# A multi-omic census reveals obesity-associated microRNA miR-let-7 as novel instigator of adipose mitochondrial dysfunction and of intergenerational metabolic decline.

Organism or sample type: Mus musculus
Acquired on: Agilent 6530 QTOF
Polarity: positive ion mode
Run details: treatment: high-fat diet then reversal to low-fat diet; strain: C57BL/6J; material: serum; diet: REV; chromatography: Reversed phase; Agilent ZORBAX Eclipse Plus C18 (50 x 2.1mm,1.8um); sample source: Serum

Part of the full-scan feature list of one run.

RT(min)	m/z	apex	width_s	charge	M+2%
6.31	217.108	7.6e2	3	-	-
6.32	279.156	1.7e3	6	-	-
6.33	442.302	1.5e3	8	-	-
6.34	227.126	2.4e3	6	-	-
6.34	249.113	1.4e3	2	-	-
6.34	223.988	1.1e3	17	-	-
6.34	333.202	7.5e2	8	-	-
6.35	249.206	2.8e3	3	-	-
6.35	309.134	2.2e3	3	-	-
6.35	309.131	2.9e3	2	-	-
6.35	277.150	1.5e3	2	-	-
6.35	294.173	7.6e2	5	-	-
6.36	342.372	2.3e3	3	-	-
6.36	468.307	7.1e2	2	-	-
6.37	332.206	9.5e2	14	-	-
6.37	223.992	7.7e2	4	-	-
6.38	367.207	2.0e3	3	-	-
6.38	345.227	1.8e3	2	-	-
6.38	191.071	1.3e3	1	-	-
6.38	141.959	1.1e3	5	-	-
6.39	402.239	2.6e3	3	1	-
6.39	263.132	1.6e3	4	-	-
6.39	251.131	1.3e3	2	-	-
6.39	362.252	7.1e2	2	-	-
6.39	264.270	9.8e2	3	-	-
6.39	351.210	9.1e2	15	-	-
6.39	156.042	8.1e2	8	-	-
6.40	402.354	2.0e3	2	-	-
6.40	418.280	8.5e2	5	-	-
6.40	439.209	2.0e3	6	-	-
6.40	114.067	1.6e3	47	-	-
6.40	487.168	1.3e3	5	-	-
6.40	421.321	1.3e3	5	-	-
6.40	337.162	8.1e2	6	-	-
6.40	323.178	6.9e2	4	-	-
6.41	184.984	8.0e2	9	-	-
6.42	525.372	8.0e2	7	-	-
6.42	482.214	7.9e2	2	-	-
6.42	311.188	3.1e3	2	-	-
6.42	245.078	2.0e3	1	-	-
6.42	570.418	7.2e2	3	-	-
6.43	332.330	4.0e3	2	-	-
6.43	137.132	1.8e3	3	-	-
6.43	227.200	1.6e3	3	-	-
6.43	452.200	1.2e3	2	-	-
6.43	178.117	7.6e2	2	-	-
6.43	473.134	2.5e3	2	-	-
6.43	452.206	1.3e3	3	1	-
6.44	493.240	1.3e3	5	1	-
6.44	526.396	9.4e2	2	-	-
6.44	605.222	6.7e2	2	-	-
6.45	457.265	1.6e3	3	1	-
6.45	223.989	9.9e2	16	-	-
6.45	482.373	9.1e2	2	-	-
6.45	478.321	3.8e3	1	-	-
6.45	438.336	9.5e2	4	-	-
6.45	482.363	9.4e2	3	-	-
6.46	490.292	1.0e3	3	-	-
6.46	468.309	3.6e3	2	1	-
6.46	425.153	3.3e3	2	-	-
6.46	121.137	1.8e3	4	-	-
6.46	394.322	8.8e2	2	-	-
6.46	438.345	7.9e2	3	-	-
6.47	413.286	7.8e2	2	-	-
6.47	279.097	1.1e3	2	-	-
6.47	422.327	7.2e2	2	-	-
6.48	140.069	1.9e3	6	-	-
6.48	118.086	1.3e3	9	-	-
6.48	243.141	1.1e3	3	-	-
6.48	136.051	8.5e2	8	-	-
6.48	362.336	7.5e2	4	-	-
6.48	257.305	6.7e2	4	-	-
6.48	121.172	9.9e2	3	-	-
6.49	90.507	8.9e2	5	-	-
6.50	100.156	1.1e3	18	-	-
6.50	421.318	9.8e2	2	-	-
6.50	382.272	4.1e3	3	-	-
6.50	860.603	8.1e2	5	-	-
6.50	404.253	7.7e2	3	-	-
6.50	352.339	6.9e2	7	-	-
6.51	147.982	7.9e2	12	-	-
6.51	297.239	9.3e2	5	-	-
6.51	473.138	6.9e2	3	-	-
6.51	184.985	6.7e2	4	-	-
6.53	340.357	1.4e3	2	1	-
6.53	512.337	1.2e3	3	1	-
6.53	337.231	1.1e3	4	-	-
6.53	257.302	8.3e2	4	-	-
6.53	195.137	1.3e3	1	-	-
6.53	342.372	1.0e3	21	-	-
6.53	297.244	9.6e2	4	-	-
6.54	518.325	1.4e3	3	-	-
6.54	523.227	7.2e2	3	-	-
6.54	376.232	7.1e2	5	-	-
6.55	521.265	8.0e2	3	1	-
6.55	136.049	7.5e2	2	-	-
6.55	860.614	6.8e2	2	-	-
6.55	217.114	8.4e2	3	-	-
6.55	521.257	7.9e2	9	-	-
6.55	395.253	7.5e2	2	-	-
6.55	423.211	7.3e2	1	-	-
6.56	360.340	2.5e3	5	-	-
6.56	362.335	9.1e2	5	-	-
6.56	333.204	8.9e2	5	-	-
6.56	335.207	7.6e2	3	-	-
6.56	481.244	1.2e3	2	-	-
6.56	332.210	1.0e3	2	-	-
6.56	106.086	7.0e2	24	-	-
6.57	305.174	2.3e3	4	-	-
6.57	283.192	1.2e3	3	-	-
6.57	267.159	1.0e3	2	-	-
6.57	173.081	8.6e2	2	-	-
6.57	507.252	1.1e3	3	-	-
6.57	145.081	1.1e3	3	-	-
6.57	466.222	7.5e2	2	-	-
6.57	523.239	7.2e2	4	-	-
6.58	471.176	1.7e3	3	-	-
6.58	136.052	8.0e2	3	-	-
6.58	122.093	1.3e3	5	-	-
6.58	147.076	8.7e2	4	-	-
6.58	406.203	7.0e2	10	-	-
6.59	430.389	3.1e3	2	1	-
6.59	443.300	7.7e2	5	-	-
6.61	293.169	1.8e3	5	-	-
6.61	140.067	1.3e3	9	-	-
6.61	136.048	9.2e2	3	-	-
6.62	496.337	9.8e2	3	-	-
6.62	331.223	8.3e2	4	-	-
6.62	261.140	9.0e2	2	-	-
6.62	434.332	8.3e2	6	-	-
6.63	121.170	1.0e3	16	-	-
6.63	191.181	8.8e2	3	-	-
6.63	406.207	7.4e2	2	-	-
6.63	209.189	4.0e3	3	1	-
6.63	135.117	9.5e2	3	-	-
6.63	153.128	8.9e2	3	-	-
6.63	458.274	7.7e2	15	-	-
6.63	806.466	7.5e2	4	-	-
6.63	85.100	7.0e2	4	-	-
6.64	503.313	1.0e3	2	-	-
6.64	329.228	9.1e2	5	-	-
6.64	312.362	7.5e2	3	-	-
6.65	332.205	1.1e3	2	-	-
6.65	376.235	8.1e2	4	-	-
6.66	455.307	8.6e2	6	-	-
6.66	335.213	9.7e2	2	-	-
6.67	227.126	2.2e3	34	-	-
6.67	121.140	2.0e3	36	-	-
6.67	406.201	9.2e2	6	-	-
6.67	269.210	9.1e2	2	-	-
6.67	443.304	8.4e2	7	-	-
6.67	411.244	7.3e2	5	-	-
6.67	319.226	7.3e2	2	-	-
6.68	333.206	1.0e3	4	-	-
6.69	544.340	3.1e3	3	-	-
6.69	482.237	9.4e2	3	-	-
6.69	468.419	1.6e3	3	-	-
6.70	542.324	2.7e3	2	-	-
6.70	434.330	7.8e2	4	-	-
6.70	90.507	7.2e2	13	-	-
6.71	481.239	2.1e3	4	-	-
6.71	502.293	1.3e3	3	-	-
6.71	434.337	8.2e2	4	-	-
6.71	503.163	7.5e2	7	-	-
6.71	288.182	7.5e2	5	-	-
6.71	353.212	3.8e3	3	-	-
6.71	590.320	1.9e3	3	1	-
6.71	569.341	1.8e3	4	-	-
6.71	297.243	1.6e3	4	-	-
6.72	352.341	1.5e3	8	-	-
6.72	145.079	1.3e3	2	-	-
6.72	135.116	1.1e3	4	-	-
6.72	351.214	9.5e2	10	-	-
6.72	406.207	7.7e2	4	-	-
6.72	478.293	8.7e2	2	-	-
6.72	192.186	6.8e2	3	-	-
6.73	124.087	9.2e2	2	-	-
6.73	486.428	6.7e2	4	1	-
6.73	381.260	2.0e3	5	1	-
6.73	170.097	1.6e3	2	-	-
6.73	100.156	1.4e3	13	-	-
6.74	395.256	1.4e3	14	-	-
6.74	145.111	9.0e2	8	-	-
6.74	482.328	8.7e2	4	-	-
6.74	355.262	8.4e2	1	-	-
6.74	397.235	6.9e2	2	-	-
6.74	337.106	2.4e3	1	-	-
6.74	1034.750	1.2e3	4	1	-
6.74	147.073	8.3e2	2	-	-
6.74	674.501	7.0e2	5	-	-
6.75	376.302	1.5e3	3	-	-
6.75	271.159	7.6e2	2	-	-
6.75	746.447	7.6e2	3	-	-
6.75	286.212	7.4e2	3	-	-
6.76	302.234	4.1e3	5	1	-
6.76	634.307	9.3e2	2	-	-
6.77	323.164	2.0e3	6	-	-
6.77	285.206	1.9e3	5	-	-
6.77	399.356	1.4e3	2	-	-
6.77	145.082	1.3e3	3	-	-
6.77	342.369	8.7e2	3	-	-
6.77	582.296	8.3e2	2	-	-
6.77	275.165	1.5e3	13	-	-
6.77	340.358	1.0e3	6	-	-
6.78	331.199	7.5e2	3	-	-
6.78	678.297	9.7e2	3	-	-
6.78	321.240	8.6e2	12	-	-
6.78	281.247	8.3e2	8	-	-
6.78	335.220	7.7e2	8	-	-
6.79	610.308	2.1e3	2	-	-
6.79	140.068	9.8e2	10	-	-
6.79	363.215	1.9e3	3	-	-
6.79	352.336	1.9e3	3	-	-
6.79	558.295	1.8e3	2	1	-
6.79	182.188	7.8e2	4	-	-
6.80	382.440	2.3e3	2	1	-
6.80	293.169	1.5e3	3	-	-
6.80	122.092	1.4e3	17	-	-
6.80	178.122	7.3e2	8	-	-
6.81	340.388	2.7e3	2	-	-
6.81	386.396	1.0e3	2	-	-
6.81	100.184	9.1e2	22	-	-
6.81	458.280	8.7e2	8	-	-
6.82	457.162	7.0e2	11	-	-
6.82	261.133	7.9e2	4	-	-
6.82	406.208	7.2e2	4	-	-
6.83	209.155	2.3e3	2	-	-
6.83	342.375	9.0e2	3	-	-
6.83	355.266	7.7e2	8	-	-
6.83	226.954	8.0e2	2	-	-
6.83	422.330	6.8e2	2	-	-
6.84	147.984	1.1e3	38	-	-
6.84	524.368	1.1e3	5	-	-
6.84	257.305	9.2e2	9	-	-
6.84	319.222	9.8e2	11	-	-
6.85	274.273	6.8e2	11	-	-
6.85	395.253	9.7e2	9	-	-
6.85	458.271	9.6e2	3	-	-
6.86	352.340	1.8e3	13	-	-
6.86	332.208	8.5e2	13	-	-
6.86	455.308	1.1e3	10	-	-
6.87	443.304	1.4e3	20	-	-
6.88	255.235	9.0e2	3	-	-
6.88	457.274	3.0e3	23	-	-
6.88	340.363	1.3e3	3	-	-
6.89	158.154	9.2e2	16	-	-
6.89	411.249	7.1e2	13	-	-
6.90	121.169	9.5e2	3	-	-
6.90	859.604	2.4e3	25	-	-
6.90	287.160	1.5e3	3	-	-
6.90	145.080	1.4e3	6	-	-
6.90	804.485	1.3e3	3	1	37
6.90	922.546	1.0e3	5	1	-
6.90	501.170	1.0e3	6	-	-
6.91	319.225	1.2e3	8	-	-
6.91	354.281	2.0e3	3	-	-
6.91	271.152	7.1e2	3	-	-
6.92	340.359	1.3e3	4	-	-
6.92	486.188	9.0e2	3	-	-
6.92	64.081	8.4e2	13	-	-
6.92	197.155	8.2e2	2	-	-
6.92	409.225	6.9e2	3	-	-
6.93	327.078	3.1e3	2	1	-
6.93	60.045	2.5e3	45	-	-
6.93	315.192	1.1e3	2	-	-
6.93	90.508	1.1e3	14	-	-
6.93	447.340	7.4e2	3	-	-
6.94	411.255	6.7e2	7	-	-
6.94	275.166	2.4e3	12	-	-
6.94	121.171	1.1e3	3	-	-
6.95	406.203	1.3e3	12	-	-
6.95	182.188	8.2e2	3	-	-
6.95	122.054	3.5e3	150	-	-
6.95	899.441	9.7e2	21	-	-
6.95	407.205	6.9e2	3	-	-
6.96	337.166	8.6e2	9	-	-
6.96	147.075	8.4e2	3	-	-
6.96	406.208	1.3e3	5	-	-
6.96	297.244	9.1e2	16	-	-
6.96	257.302	6.8e2	4	-	-
6.97	454.295	1.8e3	3	-	-
6.97	422.318	1.0e3	4	-	-
6.97	586.314	7.0e2	2	-	-
6.98	476.278	1.0e3	3	1	-
6.98	104.190	8.6e2	6	-	-
6.98	997.694	8.4e2	21	-	-
6.98	586.305	7.5e2	5	-	-
6.99	452.522	2.0e3	3	-	-
6.99	226.952	1.2e3	12	-	-
6.99	297.241	9.8e2	3	-	-
6.99	136.054	7.0e2	2	-	-
6.99	124.087	1.0e3	22	-	-
6.99	391.282	7.8e2	4	-	-
7.00	493.148	3.3e3	2	1	-
7.00	455.308	9.9e2	2	1	-
7.00	367.238	9.6e2	2	-	-
7.00	312.232	3.5e3	2	-	-
7.00	325.227	1.9e3	2	-	-
7.00	387.215	1.2e3	2	-	-
7.00	59.062	1.1e3	12	-	-
7.00	501.167	8.6e2	5	-	-
7.00	707.465	7.6e2	2	-	-
7.00	416.305	7.4e2	4	-	-
7.01	546.357	2.2e3	5	-	-
7.01	59.061	1.1e3	4	-	-
7.01	261.132	9.2e2	8	-	-
7.02	519.321	7.2e2	2	-	-
7.02	457.273	3.1e3	7	-	-
7.02	145.987	1.9e3	4	-	-
7.02	64.081	8.3e2	4	-	-
7.02	861.611	6.7e2	24	-	-
7.02	284.327	6.7e2	3	-	-
7.03	221.155	1.5e3	3	-	-
7.03	414.430	1.1e3	3	-	-
7.03	547.356	8.2e2	3	-	-
7.04	238.181	1.3e3	4	-	-
7.04	568.340	1.2e3	5	-	-
7.04	244.142	1.0e3	1	-	-
7.04	337.227	8.4e2	2	-	-
7.04	980.586	8.3e2	4	-	-
7.05	434.334	1.5e3	24	-	-
7.05	263.075	7.1e2	4	-	-
7.05	327.380	2.4e3	3	-	-
7.05	114.067	1.5e3	24	-	-
7.05	186.979	1.0e3	7	-	-
7.05	337.160	9.6e2	9	-	-
7.06	391.285	7.6e2	3	-	-
7.07	271.156	8.9e2	3	-	-
7.07	121.174	8.4e2	4	-	-
7.07	335.272	8.1e2	2	-	-
7.07	1013.666	6.9e2	12	-	-
7.07	257.306	8.1e2	1	-	-
7.08	288.179	7.0e2	5	-	-
7.09	217.105	1.4e3	25	-	-
7.09	422.327	1.1e3	13	-	-
7.09	546.363	1.1e3	3	-	-
7.09	447.350	1.0e3	4	-	-
7.09	158.964	8.6e2	21	-	-
7.09	297.240	8.1e2	11	-	-
7.09	901.418	1.1e3	6	1	34
7.09	147.077	7.3e2	3	-	-
7.09	360.340	7.0e2	35	-	-
7.10	145.075	1.4e3	2	-	-
7.10	114.069	1.0e3	2	-	-
7.10	455.312	1.0e3	2	-	-
7.10	405.295	7.9e2	5	-	-
7.10	291.252	1.6e3	4	1	-
7.10	100.156	1.4e3	19	-	-
7.10	417.299	1.3e3	19	1	-
7.10	396.332	1.0e3	3	-	-
7.11	313.235	3.5e3	5	-	-
7.11	308.280	2.3e3	4	1	-
7.11	335.273	1.5e3	2	-	-
7.11	401.286	8.0e2	5	-	-
7.11	65.019	7.6e2	7	-	-
7.11	135.002	8.1e2	26	-	-
7.12	357.262	2.6e3	6	-	-
7.12	293.173	2.6e3	24	-	-
7.12	422.323	1.2e3	3	-	-
7.12	329.205	9.4e2	3	-	-
7.13	392.171	1.2e3	7	-	-
7.13	332.207	8.5e2	6	-	-
7.13	209.151	7.2e2	3	-	-
7.14	426.310	6.9e2	6	-	-
7.14	1013.664	8.1e2	9	-	-
7.14	576.277	8.0e2	4	-	-
7.14	207.203	7.0e2	2	-	-
7.15	586.311	3.1e3	7	1	-
7.15	342.372	1.3e3	21	-	-
7.15	121.169	1.0e3	5	-	-
7.15	899.444	1.0e3	6	-	-
7.15	997.692	9.7e2	15	1	45
7.15	991.665	8.3e2	5	-	-
7.15	722.283	8.3e2	6	-	-
7.15	288.180	8.0e2	3	-	-
7.15	459.280	7.3e2	2	-	-
7.15	257.302	7.0e2	18	-	-
7.16	340.360	1.4e3	21	-	-
7.16	182.191	8.6e2	25	-	-
7.16	991.678	6.8e2	2	-	-
7.16	498.346	3.0e3	6	-	-
7.16	330.265	2.3e3	7	-	-
7.16	365.137	1.6e3	5	-	-
7.17	534.298	1.9e3	5	1	-
7.17	654.299	1.2e3	7	1	-
7.17	351.195	8.3e2	5	-	-
7.17	116.105	8.1e2	4	-	-
7.17	207.207	7.9e2	3	-	-
7.17	332.212	7.3e2	5	-	-
7.18	544.336	8.1e2	8	-	-
7.18	158.155	7.9e2	8	-	-
7.18	258.241	9.9e2	2	-	-
7.18	261.132	8.0e2	6	-	-
7.18	722.510	7.9e2	4	-	-
7.19	522.356	2.0e3	6	1	-
7.19	368.428	9.0e2	7	-	-
7.19	178.123	8.1e2	5	-	-
7.19	376.238	7.0e2	10	-	-
7.20	831.414	1.4e3	5	-	-
7.20	417.295	1.2e3	6	-	-
